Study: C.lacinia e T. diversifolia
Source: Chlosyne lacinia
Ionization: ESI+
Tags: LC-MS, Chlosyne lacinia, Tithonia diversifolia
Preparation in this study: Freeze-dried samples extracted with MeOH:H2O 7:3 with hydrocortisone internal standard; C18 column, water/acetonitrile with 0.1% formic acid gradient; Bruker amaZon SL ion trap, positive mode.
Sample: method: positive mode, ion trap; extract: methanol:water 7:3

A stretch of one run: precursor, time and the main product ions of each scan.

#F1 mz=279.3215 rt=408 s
219.113:75 205.160:41 201.094:15 149.124:100

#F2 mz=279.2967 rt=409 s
236.992:4 223.233:7 219.118:96 215.197:5 205.093:42 201.138:19 149.113:100

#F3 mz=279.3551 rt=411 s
219.107:94 205.130:41 201.116:15 149.137:100

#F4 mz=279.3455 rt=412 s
261.206:4 219.100:91 215.189:4 205.124:43 201.163:8 149.140:100

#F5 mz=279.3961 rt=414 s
219.118:100 205.147:33 201.112:12 149.119:90

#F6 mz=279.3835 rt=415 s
261.097:4 233.055:3 223.110:8 219.134:61 205.173:39 201.153:6 149.135:100

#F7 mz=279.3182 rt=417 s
223.152:4 219.121:57 208.242:4 205.132:36 201.169:7 149.125:100

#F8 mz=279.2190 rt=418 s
261.060:4 219.135:49 205.132:37 201.119:5 149.120:100

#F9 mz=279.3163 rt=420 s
261.023:4 238.086:3 223.194:11 219.144:93 218.249:4 215.208:10 205.151:82 201.079:20 149.117:100

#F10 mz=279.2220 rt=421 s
261.180:6 223.102:5 219.092:100 205.196:27 204.917:11 201.113:21 149.123:98

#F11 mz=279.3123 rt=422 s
233.242:3 223.015:4 219.127:60 205.112:66 201.093:5 167.072:4 149.131:100

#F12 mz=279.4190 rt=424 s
223.160:10 219.119:100 215.211:4 205.190:41 201.147:10 149.131:93

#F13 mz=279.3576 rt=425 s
261.023:4 223.218:6 220.131:4 219.123:76 205.174:36 201.106:15 191.181:5 149.130:100

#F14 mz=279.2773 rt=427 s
219.089:57 205.163:41 201.075:6 167.122:4 149.130:100

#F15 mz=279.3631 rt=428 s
261.309:5 243.219:4 219.121:100 207.054:5 205.139:45 201.114:10 191.224:6 173.170:4 149.124:87

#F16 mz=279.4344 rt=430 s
243.243:4 219.116:68 205.187:43 201.092:13 149.122:100

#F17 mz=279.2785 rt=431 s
223.052:3 219.149:67 205.117:27 201.141:14 149.138:100

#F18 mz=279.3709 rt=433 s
243.217:3 223.070:6 219.106:51 205.151:40 201.124:15 167.137:7 149.130:100

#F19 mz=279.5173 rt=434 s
223.058:4 219.134:83 205.078:43 201.187:5 200.972:6 149.124:100

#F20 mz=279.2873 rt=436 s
219.105:99 217.211:4 205.205:15 204.987:30 201.084:12 167.025:4 149.127:100

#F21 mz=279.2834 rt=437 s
243.216:5 219.115:82 205.151:49 201.094:24 159.054:3 149.104:100

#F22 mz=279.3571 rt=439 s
223.126:4 221.079:6 219.128:58 205.110:73 201.147:6 191.042:5 149.108:100

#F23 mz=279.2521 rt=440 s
261.177:13 255.774:5 219.104:94 205.188:39 201.126:21 149.154:100

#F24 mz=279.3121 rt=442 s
219.114:57 205.125:48 201.192:6 191.059:6 149.095:100

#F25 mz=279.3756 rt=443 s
255.899:3 243.266:3 223.086:4 219.094:67 205.129:36 149.115:100

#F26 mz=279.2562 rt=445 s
261.180:4 219.155:73 205.115:29 201.109:11 149.099:100

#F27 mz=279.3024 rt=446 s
261.242:3 223.131:6 219.101:75 205.107:54 201.104:20 191.078:4 149.131:100

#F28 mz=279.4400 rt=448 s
274.994:4 261.211:5 219.172:62 205.104:45 201.176:13 149.099:100

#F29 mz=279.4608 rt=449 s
243.023:4 219.150:86 205.169:52 201.089:15 191.118:4 149.128:100

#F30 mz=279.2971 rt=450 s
223.117:7 219.107:100 205.111:45 201.118:17 191.226:4 149.130:90

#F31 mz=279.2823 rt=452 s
243.196:9 233.010:4 219.129:87 215.117:6 214.117:4 205.107:25 201.165:8 149.134:100

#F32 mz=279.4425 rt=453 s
261.217:3 219.151:87 215.117:4 206.160:4 205.206:5 205.088:41 201.137:12 191.117:13 173.045:8 149.125:100

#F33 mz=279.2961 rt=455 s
243.234:5 219.156:55 205.139:46 201.157:15 149.122:100

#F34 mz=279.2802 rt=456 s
223.117:4 219.133:73 205.170:34 201.087:10 191.086:5 149.128:100

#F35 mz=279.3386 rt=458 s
223.130:7 219.100:93 205.154:28 201.120:8 162.992:4 149.140:100 141.117:4

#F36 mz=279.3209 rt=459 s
219.151:80 205.154:41 201.116:6 187.158:7 167.179:3 149.102:100

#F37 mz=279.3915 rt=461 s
219.149:100 205.104:58 201.085:17 191.115:3 167.147:3 149.150:89

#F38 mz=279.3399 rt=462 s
219.122:91 205.152:47 201.124:7 191.042:3 167.137:5 149.103:100

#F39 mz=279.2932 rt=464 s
261.242:4 219.137:68 205.100:29 201.133:10 149.111:100

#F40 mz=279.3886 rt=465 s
233.086:4 223.126:3 219.144:100 205.121:41 201.092:10 149.131:58

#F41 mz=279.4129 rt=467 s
219.130:88 209.179:3 205.102:55 204.771:14 201.109:19 191.023:4 149.112:100

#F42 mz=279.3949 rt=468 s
223.149:5 219.175:100 205.132:48 201.134:19 167.170:7 149.133:100

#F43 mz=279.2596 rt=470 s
223.198:6 219.100:55 205.145:28 204.023:4 201.123:9 149.111:100

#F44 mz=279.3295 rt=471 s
261.128:7 223.129:5 219.154:75 205.143:63 201.139:18 167.211:3 149.110:100

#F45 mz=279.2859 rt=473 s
219.113:97 205.100:42 204.148:4 201.224:21 149.109:100

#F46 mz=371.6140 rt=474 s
355.132:3 354.091:23 337.142:5 312.087:42 259.235:19 247.273:4 241.266:18 205.242:6 147.140:64 129.174:100

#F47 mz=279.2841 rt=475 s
261.180:6 237.980:4 219.159:79 205.101:65 201.075:11 191.148:4 149.110:100

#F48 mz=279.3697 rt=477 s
223.203:7 219.129:65 205.147:40 201.158:16 167.127:3 149.106:100

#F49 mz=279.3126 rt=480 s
243.218:5 223.095:4 219.141:90 205.141:77 204.799:8 201.090:17 150.148:7 149.105:100

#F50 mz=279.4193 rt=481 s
219.125:100 205.090:64 201.104:20 149.124:79

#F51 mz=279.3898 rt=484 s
219.113:71 205.117:49 201.109:14 149.113:100

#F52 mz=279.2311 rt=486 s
249.211:3 223.086:3 219.098:58 215.086:3 205.120:50 201.180:8 149.086:100

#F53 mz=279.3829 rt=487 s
261.222:5 260.994:6 223.124:5 219.125:100 205.114:40 201.125:14 149.155:90

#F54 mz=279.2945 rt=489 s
261.117:5 219.134:89 205.166:31 201.142:12 173.148:4 149.118:100

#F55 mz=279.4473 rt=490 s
261.283:12 223.154:8 219.151:90 205.083:51 201.166:24 167.211:4 149.155:100

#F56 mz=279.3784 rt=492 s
261.264:4 219.126:58 205.114:33 201.117:12 191.135:12 167.171:6 149.142:100

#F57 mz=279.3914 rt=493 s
261.225:4 219.113:68 205.094:43 201.067:13 191.023:4 149.092:100

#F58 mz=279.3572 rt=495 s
237.937:3 223.159:5 219.125:69 205.182:50 204.855:5 204.211:3 201.151:10 149.094:100

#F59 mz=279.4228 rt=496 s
261.118:3 236.929:3 233.169:4 219.100:73 205.110:58 201.138:8 191.242:4 149.139:100

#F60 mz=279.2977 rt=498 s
219.129:78 205.094:40 201.091:22 149.113:100
